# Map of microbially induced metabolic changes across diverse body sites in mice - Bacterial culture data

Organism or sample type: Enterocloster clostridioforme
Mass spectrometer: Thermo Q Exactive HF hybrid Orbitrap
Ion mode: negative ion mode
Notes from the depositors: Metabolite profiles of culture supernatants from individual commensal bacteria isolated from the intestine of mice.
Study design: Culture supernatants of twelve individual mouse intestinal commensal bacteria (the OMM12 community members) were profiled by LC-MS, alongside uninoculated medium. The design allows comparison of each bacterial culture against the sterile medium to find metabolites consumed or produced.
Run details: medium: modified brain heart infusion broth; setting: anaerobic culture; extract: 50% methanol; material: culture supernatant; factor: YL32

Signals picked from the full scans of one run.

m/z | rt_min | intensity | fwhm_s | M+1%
100.914 | 0.05 | 1.7e4 | 6 | -
100.925 | 0.06 | 1.5e4 | 3 | -
100.926 | 0.10 | 1.5e4 | 8 | -
83.025 | 0.11 | 5.6e4 | 22 | 3
100.926 | 0.19 | 1.6e4 | 8 | -
100.926 | 0.27 | 1.2e4 | 5 | -
100.926 | 0.30 | 1.4e4 | 6 | -
100.926 | 0.33 | 1.6e4 | 4 | -
100.914 | 0.35 | 2.0e4 | 16 | -
100.926 | 0.36 | 1.7e4 | 3 | -
100.925 | 0.39 | 1.2e4 | 3 | -
297.732 | 0.45 | 3.5e4 | 27 | -
295.734 | 0.45 | 2.7e4 | 30 | -
100.952 | 0.45 | 2.4e4 | 6 | -
299.729 | 0.45 | 1.8e4 | 27 | 13
100.914 | 0.46 | 2.1e4 | 11 | -
239.058 | 0.49 | 4.3e4 | 2 | -
239.128 | 0.50 | 3.4e4 | 2 | -
100.926 | 0.51 | 1.5e4 | 5 | -
355.156 | 0.51 | 1.0e4 | 4 | -
180.066 | 0.54 | 4.1e4 | 3 | 13
228.123 | 0.55 | 8.3e4 | 2 | -
167.836 | 0.55 | 5.1e4 | 3 | -
169.833 | 0.55 | 5.0e4 | 3 | -
287.043 | 0.55 | 4.7e4 | 2 | -
286.128 | 0.55 | 4.5e4 | 2 | -
100.952 | 0.55 | 4.3e4 | 5 | -
117.924 | 0.55 | 3.4e4 | 22 | -
313.237 | 0.55 | 3.3e4 | 2 | -
115.943 | 0.55 | 3.2e4 | 6 | -
187.133 | 0.55 | 3.1e4 | 2 | -
115.897 | 0.55 | 2.8e4 | 16 | -
146.927 | 0.55 | 2.8e4 | 30 | -
459.200 | 0.55 | 2.3e4 | 2 | -
119.907 | 0.55 | 2.2e4 | 5 | -
137.024 | 0.55 | 2.1e4 | 3 | -
129.055 | 0.55 | 2.0e4 | 5 | -
329.232 | 0.55 | 2.0e4 | 3 | -
171.831 | 0.55 | 1.8e4 | 3 | -
169.834 | 0.55 | 1.6e4 | 3 | -
327.216 | 0.55 | 1.5e4 | 2 | -
224.027 | 0.55 | 1.3e4 | 4 | -
165.894 | 0.55 | 1.3e4 | 6 | -
171.830 | 0.55 | 1.1e4 | 9 | -
194.081 | 0.55 | 1.1e4 | 4 | -
500.782 | 0.56 | 7.4e4 | 4 | -
131.071 | 0.56 | 7.2e4 | 4 | -
163.897 | 0.56 | 3.7e4 | 9 | -
100.914 | 0.56 | 3.0e4 | 5 | -
164.071 | 0.56 | 2.9e4 | 5 | -
502.777 | 0.56 | 2.8e4 | 5 | -
129.936 | 0.56 | 2.8e4 | 8 | -
243.967 | 0.56 | 2.5e4 | 6 | -
212.936 | 0.56 | 2.4e4 | 4 | -
202.907 | 0.56 | 2.2e4 | 7 | -
109.040 | 0.56 | 1.1e4 | 11 | -
159.065 | 0.56 | 9.8e3 | 4 | -
157.011 | 0.58 | 8.4e4 | 3 | -
100.926 | 0.58 | 8.1e4 | 4 | -
90.933 | 0.58 | 8.0e4 | 3 | -
128.959 | 0.58 | 7.1e4 | 5 | -
148.918 | 0.58 | 7.0e4 | 3 | -
194.923 | 0.58 | 6.8e4 | 3 | -
138.019 | 0.58 | 5.1e4 | 3 | -
235.925 | 0.58 | 5.0e4 | 4 | -
102.948 | 0.58 | 4.2e4 | 4 | -
97.931 | 0.58 | 4.0e4 | 5 | -
101.941 | 0.58 | 4.0e4 | 4 | -
201.956 | 0.58 | 4.0e4 | 4 | -
330.103 | 0.58 | 3.8e4 | 5 | -
189.920 | 0.58 | 3.2e4 | 5 | -
84.009 | 0.58 | 3.2e4 | 5 | -
145.931 | 0.58 | 3.2e4 | 4 | -
188.948 | 0.58 | 3.2e4 | 5 | -
543.779 | 0.58 | 3.1e4 | 4 | -
200.092 | 0.58 | 2.9e4 | 3 | -
158.081 | 0.58 | 2.8e4 | 7 | -
139.944 | 0.58 | 2.6e4 | 5 | -
84.990 | 0.58 | 2.5e4 | 4 | -
92.929 | 0.58 | 2.4e4 | 3 | -
260.915 | 0.58 | 2.3e4 | 3 | -
184.934 | 0.58 | 2.3e4 | 3 | -
498.782 | 0.58 | 2.3e4 | 4 | -
111.019 | 0.58 | 2.1e4 | 5 | -
136.894 | 0.58 | 2.1e4 | 4 | -
133.014 | 0.58 | 2.1e4 | 4 | -
116.035 | 0.58 | 2.0e4 | 5 | -
180.899 | 0.58 | 2.0e4 | 5 | -
136.051 | 0.58 | 1.9e4 | 9 | -
102.933 | 0.58 | 1.8e4 | 3 | -
258.914 | 0.58 | 1.7e4 | 3 | -
87.008 | 0.58 | 1.6e4 | 6 | -
83.930 | 0.58 | 1.6e4 | 5 | -
188.932 | 0.58 | 1.6e4 | 4 | -
185.949 | 0.58 | 1.4e4 | 3 | -
299.918 | 0.58 | 1.3e4 | 5 | -
104.953 | 0.58 | 1.3e4 | 5 | -
180.972 | 0.58 | 1.3e4 | 5 | -
270.941 | 0.58 | 1.3e4 | 8 | -
179.891 | 0.58 | 1.2e4 | 5 | -
142.050 | 0.58 | 1.2e4 | 6 | -
144.942 | 0.58 | 1.1e4 | 4 | -
117.019 | 0.58 | 1.1e4 | 11 | -
102.019 | 0.58 | 1.1e4 | 5 | -
246.846 | 0.59 | 4.4e4 | 5 | -
102.956 | 0.59 | 4.2e4 | 5 | -
215.867 | 0.59 | 1.9e4 | 6 | -
144.066 | 0.59 | 1.4e4 | 5 | -
254.878 | 0.59 | 1.3e4 | 5 | -
217.864 | 0.59 | 1.1e4 | 6 | -
207.836 | 0.60 | 8.4e4 | 6 | -
205.839 | 0.60 | 8.0e4 | 6 | -
244.849 | 0.60 | 4.7e4 | 5 | -
125.873 | 0.60 | 2.2e4 | 8 | -
162.838 | 0.60 | 1.9e4 | 10 | -
248.843 | 0.60 | 1.5e4 | 5 | -
213.888 | 0.62 | 3.2e4 | 9 | -
269.836 | 0.62 | 2.2e4 | 5 | -
215.885 | 0.62 | 2.2e4 | 9 | -
209.833 | 0.62 | 2.1e4 | 6 | -
271.833 | 0.62 | 1.5e4 | 7 | -
127.870 | 0.62 | 1.4e4 | 6 | -
297.732 | 0.63 | 6.4e4 | 5 | 13
295.735 | 0.63 | 5.0e4 | 5 | 14
255.821 | 0.63 | 1.5e4 | 5 | -
314.833 | 0.63 | 1.0e4 | 7 | -
244.847 | 0.64 | 7.7e4 | 5 | -
144.045 | 0.64 | 4.9e4 | 3 | -
156.012 | 0.64 | 4.8e4 | 5 | 6
167.836 | 0.64 | 3.6e4 | 5 | -
169.833 | 0.64 | 3.5e4 | 7 | -
235.819 | 0.64 | 3.2e4 | 5 | -
230.868 | 0.64 | 3.1e4 | 5 | -
131.944 | 0.64 | 2.3e4 | 5 | -
291.784 | 0.64 | 2.3e4 | 5 | 14
245.847 | 0.64 | 1.5e4 | 5 | -
298.855 | 0.64 | 1.4e4 | 3 | -
202.856 | 0.64 | 1.3e4 | 5 | -
249.842 | 0.64 | 1.2e4 | 4 | -
155.865 | 0.65 | 4.7e4 | 9 | -
232.824 | 0.65 | 1.6e4 | 5 | -
121.029 | 0.67 | 7.9e4 | 4 | -
166.050 | 0.67 | 4.7e4 | 3 | -
228.123 | 0.67 | 4.5e4 | 3 | -
431.182 | 0.67 | 4.0e4 | 3 | 22
159.011 | 0.67 | 2.6e4 | 4 | -
141.019 | 0.67 | 2.5e4 | 3 | -
138.019 | 0.67 | 2.4e4 | 3 | -
112.040 | 0.67 | 2.2e4 | 5 | -
123.008 | 0.67 | 1.5e4 | 4 | -
195.113 | 0.68 | 6.2e4 | 6 | 9
146.923 | 0.68 | 6.0e4 | 3 | 5
192.928 | 0.68 | 5.6e4 | 3 | -
152.035 | 0.68 | 5.5e4 | 2 | -
157.011 | 0.68 | 5.3e4 | 4 | -
200.092 | 0.68 | 4.9e4 | 4 | -
131.071 | 0.68 | 4.4e4 | 3 | -
139.944 | 0.68 | 3.7e4 | 3 | -
84.990 | 0.68 | 2.5e4 | 3 | -
90.933 | 0.68 | 2.1e4 | 2 | -
184.933 | 0.68 | 2.1e4 | 3 | -
194.923 | 0.68 | 1.9e4 | 4 | -
159.065 | 0.68 | 1.1e4 | 3 | -
135.894 | 0.69 | 9.1e4 | 4 | 3
201.801 | 0.69 | 8.4e4 | 10 | -
132.867 | 0.69 | 6.8e4 | 4 | -
100.926 | 0.69 | 5.7e4 | 4 | -
110.035 | 0.69 | 5.3e4 | 4 | -
102.956 | 0.69 | 4.0e4 | 3 | -
200.128 | 0.69 | 3.2e4 | 4 | -
73.970 | 0.69 | 3.2e4 | 3 | -
132.900 | 0.69 | 3.1e4 | 4 | -
101.941 | 0.69 | 2.6e4 | 4 | -
146.927 | 0.69 | 2.4e4 | 5 | -
191.019 | 0.69 | 2.1e4 | 4 | -
214.086 | 0.69 | 2.0e4 | 3 | -
128.928 | 0.69 | 2.0e4 | 4 | -
145.931 | 0.69 | 2.0e4 | 4 | -
133.014 | 0.69 | 1.6e4 | 3 | -
180.066 | 0.69 | 1.6e4 | 4 | -
92.928 | 0.69 | 1.5e4 | 3 | -
150.889 | 0.69 | 1.5e4 | 4 | -
88.988 | 0.69 | 1.4e4 | 3 | -
113.024 | 0.69 | 1.2e4 | 4 | -
138.055 | 0.69 | 1.2e4 | 3 | -
94.925 | 0.69 | 1.1e4 | 3 | -
169.863 | 0.69 | 1.1e4 | 4 | -
192.066 | 0.69 | 1.0e4 | 2 | -
182.988 | 0.70 | 7.9e4 | 3 | -
187.097 | 0.70 | 7.9e4 | 3 | -
329.232 | 0.70 | 6.0e4 | 3 | 18
193.815 | 0.70 | 4.6e4 | 9 | -
295.735 | 0.70 | 4.0e4 | 3 | -
145.050 | 0.70 | 3.3e4 | 3 | -
229.097 | 0.70 | 3.2e4 | 3 | -
141.020 | 0.70 | 2.5e4 | 5 | -
299.729 | 0.70 | 2.5e4 | 3 | -
115.897 | 0.70 | 2.1e4 | 7 | -
160.841 | 0.70 | 2.0e4 | 10 | -
176.071 | 0.70 | 1.9e4 | 2 | -
228.993 | 0.70 | 1.8e4 | 3 | -
257.818 | 0.70 | 1.7e4 | 3 | -
144.955 | 0.70 | 1.6e4 | 5 | -
386.170 | 0.70 | 1.3e4 | 4 | -
202.881 | 0.70 | 1.2e4 | 10 | -
340.165 | 0.70 | 1.1e4 | 3 | -
152.071 | 0.70 | 1.1e4 | 3 | -
153.868 | 0.71 | 6.9e4 | 10 | -
273.901 | 0.71 | 6.6e4 | 4 | -
100.914 | 0.71 | 4.9e4 | 3 | -
253.793 | 0.71 | 4.8e4 | 4 | -
255.790 | 0.71 | 3.4e4 | 3 | -
334.743 | 0.71 | 3.3e4 | 5 | 32
139.001 | 0.71 | 3.0e4 | 4 | -
100.945 | 0.71 | 2.7e4 | 2 | -
353.717 | 0.71 | 2.0e4 | 2 | -
144.891 | 0.71 | 2.0e4 | 5 | -
141.923 | 0.71 | 1.9e4 | 4 | -
219.832 | 0.71 | 1.9e4 | 4 | -
269.787 | 0.71 | 1.7e4 | 4 | -
119.907 | 0.71 | 1.6e4 | 3 | -
261.774 | 0.71 | 1.5e4 | 9 | -
218.816 | 0.71 | 1.3e4 | 5 | -
220.813 | 0.71 | 1.3e4 | 5 | -
218.824 | 0.71 | 1.3e4 | 4 | -
183.855 | 0.71 | 1.2e4 | 4 | -
263.771 | 0.71 | 1.2e4 | 9 | -
228.852 | 0.71 | 1.1e4 | 4 | -
263.821 | 0.71 | 1.1e4 | 3 | -
254.793 | 0.71 | 1.1e4 | 4 | -
271.784 | 0.71 | 1.1e4 | 3 | -
94.004 | 0.73 | 8.3e4 | 7 | -
198.863 | 0.73 | 8.0e4 | 5 | -
194.905 | 0.73 | 7.1e4 | 3 | -
245.847 | 0.73 | 5.3e4 | 4 | -
199.850 | 0.73 | 4.8e4 | 13 | -
202.856 | 0.73 | 4.2e4 | 5 | -
232.824 | 0.73 | 3.8e4 | 4 | -
242.853 | 0.73 | 2.5e4 | 6 | -
307.879 | 0.73 | 1.9e4 | 4 | -
188.941 | 0.73 | 1.4e4 | 8 | -
300.783 | 0.73 | 1.3e4 | 5 | 34
107.993 | 0.73 | 1.2e4 | 2 | -
135.019 | 0.73 | 1.2e4 | 3 | -
198.873 | 0.73 | 1.1e4 | 3 | -
290.852 | 0.73 | 1.1e4 | 4 | -
118.926 | 0.74 | 5.4e4 | 7 | -
269.044 | 0.74 | 5.2e4 | 5 | 19
399.699 | 0.74 | 5.0e4 | 5 | -
232.931 | 0.74 | 4.5e4 | 8 | 20
229.936 | 0.74 | 2.1e4 | 8 | -
176.874 | 0.74 | 1.9e4 | 5 | -
230.868 | 0.74 | 1.8e4 | 7 | -
180.890 | 0.74 | 1.6e4 | 4 | -
169.904 | 0.74 | 1.5e4 | 3 | -
328.777 | 0.74 | 1.2e4 | 5 | 34
249.806 | 0.74 | 1.1e4 | 2 | -
415.694 | 0.74 | 1.1e4 | 6 | -
331.855 | 0.74 | 1.0e4 | 5 | -
390.868 | 0.74 | 1.0e4 | 7 | -
158.900 | 0.74 | 9.8e3 | 5 | -
416.702 | 0.75 | 3.8e4 | 5 | 37
400.700 | 0.75 | 2.3e4 | 5 | -
186.924 | 0.75 | 2.0e4 | 4 | -
140.931 | 0.75 | 1.7e4 | 4 | -
183.929 | 0.75 | 1.1e4 | 3 | -
226.829 | 0.76 | 5.4e4 | 5 | -
284.840 | 0.76 | 1.4e4 | 5 | -
397.705 | 0.76 | 1.1e4 | 5 | 36
233.929 | 0.76 | 1.1e4 | 9 | -
176.046 | 0.76 | 1.1e4 | 6 | -
399.842 | 0.76 | 9.9e3 | 7 | -
154.980 | 0.78 | 7.0e4 | 3 | -
316.777 | 0.78 | 6.4e4 | 5 | 34
275.832 | 0.78 | 5.9e4 | 5 | -
217.853 | 0.78 | 4.1e4 | 6 | 6
299.775 | 0.78 | 2.8e4 | 6 | 26
277.830 | 0.78 | 2.1e4 | 5 | -
214.858 | 0.78 | 1.8e4 | 5 | -
256.845 | 0.78 | 1.4e4 | 5 | -
257.855 | 0.78 | 1.1e4 | 6 | -
314.783 | 0.78 | 1.0e4 | 5 | -
234.927 | 0.78 | 9.8e3 | 4 | -
183.897 | 0.79 | 7.7e4 | 5 | -
137.904 | 0.79 | 3.2e4 | 5 | -
185.895 | 0.79 | 3.1e4 | 5 | -
206.903 | 0.79 | 2.4e4 | 3 | -
185.894 | 0.79 | 1.9e4 | 5 | -
344.813 | 0.79 | 1.8e4 | 3 | -
252.878 | 0.79 | 1.5e4 | 4 | -
275.884 | 0.79 | 1.5e4 | 4 | -
187.892 | 0.79 | 1.3e4 | 4 | -
231.087 | 0.79 | 1.1e4 | 6 | -
224.802 | 0.80 | 9.3e4 | 5 | -
244.003 | 0.80 | 9.1e4 | 3 | -
61.988 | 0.80 | 8.7e4 | 8 | -
178.880 | 0.80 | 7.7e4 | 5 | 3
318.736 | 0.80 | 5.3e4 | 7 | -
249.807 | 0.80 | 5.3e4 | 4 | -
157.870 | 0.80 | 4.1e4 | 4 | -
121.913 | 0.80 | 3.6e4 | 3 | -
226.801 | 0.80 | 2.9e4 | 5 | -
190.842 | 0.80 | 2.8e4 | 3 | -
93.009 | 0.80 | 2.1e4 | 6 | -
231.032 | 0.80 | 2.0e4 | 4 | -
234.831 | 0.80 | 2.0e4 | 3 | -
57.975 | 0.80 | 1.9e4 | 6 | -
294.829 | 0.80 | 1.7e4 | 7 | 33
226.799 | 0.80 | 1.7e4 | 5 | -
161.913 | 0.80 | 1.5e4 | 5 | -
159.869 | 0.80 | 1.4e4 | 3 | -
253.016 | 0.80 | 1.4e4 | 3 | -
235.895 | 0.80 | 1.1e4 | 6 | -
121.029 | 0.80 | 1.0e4 | 5 | -
277.019 | 0.80 | 1.0e4 | 4 | -
217.016 | 0.81 | 9.2e4 | 3 | -
108.935 | 0.81 | 7.0e4 | 5 | -
138.019 | 0.81 | 5.8e4 | 3 | -
157.871 | 0.81 | 5.6e4 | 5 | -
151.947 | 0.81 | 3.8e4 | 5 | -
110.933 | 0.81 | 3.1e4 | 5 | -
215.001 | 0.81 | 2.7e4 | 4 | -
152.925 | 0.81 | 1.7e4 | 3 | -
98.906 | 0.81 | 1.6e4 | 5 | -
228.797 | 0.81 | 1.2e4 | 5 | -
64.945 | 0.81 | 1.2e4 | 4 | -
125.035 | 0.83 | 9.4e4 | 5 | 4
106.041 | 0.83 | 2.0e4 | 3 | -
178.050 | 0.83 | 1.8e4 | 5 | -
293.174 | 0.83 | 1.5e4 | 3 | -
215.845 | 0.83 | 9.8e3 | 3 | -
187.923 | 0.83 | 9.8e3 | 4 | -
131.071 | 0.84 | 7.6e4 | 3 | -
100.926 | 0.84 | 5.5e4 | 8 | -
189.920 | 0.84 | 4.6e4 | 4 | -
158.045 | 0.84 | 4.0e4 | 2 | -
127.039 | 0.84 | 3.6e4 | 4 | -
101.941 | 0.84 | 3.2e4 | 8 | -
97.931 | 0.84 | 2.6e4 | 10 | -
145.930 | 0.84 | 2.0e4 | 8 | -
146.927 | 0.84 | 2.0e4 | 6 | -
118.924 | 0.84 | 1.6e4 | 11 | -
136.051 | 0.84 | 1.5e4 | 5 | -
208.097 | 0.84 | 1.5e4 | 3 | -
83.930 | 0.84 | 1.3e4 | 10 | -
101.924 | 0.84 | 1.2e4 | 9 | -
83.025 | 0.85 | 8.0e4 | 3 | -
125.024 | 0.85 | 6.2e4 | 4 | -
138.055 | 0.85 | 5.9e4 | 2 | -
117.055 | 0.85 | 5.6e4 | 3 | -
329.232 | 0.85 | 5.3e4 | 8 | 18
171.011 | 0.85 | 3.3e4 | 2 | -
124.040 | 0.85 | 2.8e4 | 4 | -
214.107 | 0.85 | 2.5e4 | 2 | -
198.058 | 0.85 | 2.4e4 | 2 | -
171.946 | 0.85 | 2.1e4 | 3 | -
153.055 | 0.85 | 1.8e4 | 5 | -
173.081 | 0.85 | 1.5e4 | 5 | -
235.925 | 0.85 | 1.1e4 | 10 | -
143.034 | 0.86 | 1.5e4 | 10 | -
269.787 | 0.86 | 1.0e4 | 9 | -
244.847 | 0.88 | 9.1e4 | 5 | -
313.835 | 0.88 | 4.6e4 | 10 | -
162.055 | 0.88 | 2.4e4 | 6 | -
310.840 | 0.88 | 2.0e4 | 10 | 12
245.847 | 0.88 | 1.9e4 | 5 | -
334.743 | 0.88 | 1.0e4 | 3 | -
140.035 | 0.89 | 6.9e4 | 6 | 5
110.035 | 0.89 | 2.0e4 | 10 | -
184.061 | 0.89 | 1.7e4 | 7 | -
289.972 | 0.89 | 1.6e4 | 5 | -
454.983 | 0.89 | 1.3e4 | 5 | -
241.028 | 0.89 | 9.8e3 | 4 | -
110.024 | 0.90 | 4.7e4 | 5 | -
323.097 | 0.90 | 3.2e4 | 3 | -
214.086 | 0.90 | 2.7e4 | 4 | 14
153.030 | 0.90 | 1.8e4 | 3 | -
109.029 | 0.91 | 9.4e4 | 3 | -
153.019 | 0.91 | 3.8e4 | 3 | -
187.097 | 0.91 | 3.7e4 | 4 | -
146.927 | 0.91 | 2.7e4 | 7 | -
305.967 | 0.91 | 2.7e4 | 4 | -
321.885 | 0.91 | 2.6e4 | 3 | -
245.006 | 0.91 | 2.6e4 | 4 | -
137.035 | 0.91 | 2.5e4 | 30 | -
345.078 | 0.91 | 2.4e4 | 2 | -
87.008 | 0.91 | 1.8e4 | 10 | -
328.956 | 0.91 | 1.8e4 | 4 | -
261.977 | 0.91 | 1.7e4 | 4 | -
114.019 | 0.91 | 1.5e4 | 5 | -
219.003 | 0.91 | 1.4e4 | 3 | -
261.970 | 0.91 | 1.3e4 | 4 | -
279.943 | 0.91 | 1.2e4 | 4 | -
285.909 | 0.91 | 1.1e4 | 3 | -
428.881 | 0.91 | 1.1e4 | 3 | -
150.889 | 0.91 | 1.1e4 | 9 | -
156.102 | 0.93 | 9.4e4 | 3 | -
183.933 | 0.93 | 8.8e4 | 9 | -
190.927 | 0.93 | 8.3e4 | 10 | -
84.009 | 0.93 | 4.0e4 | 22 | -
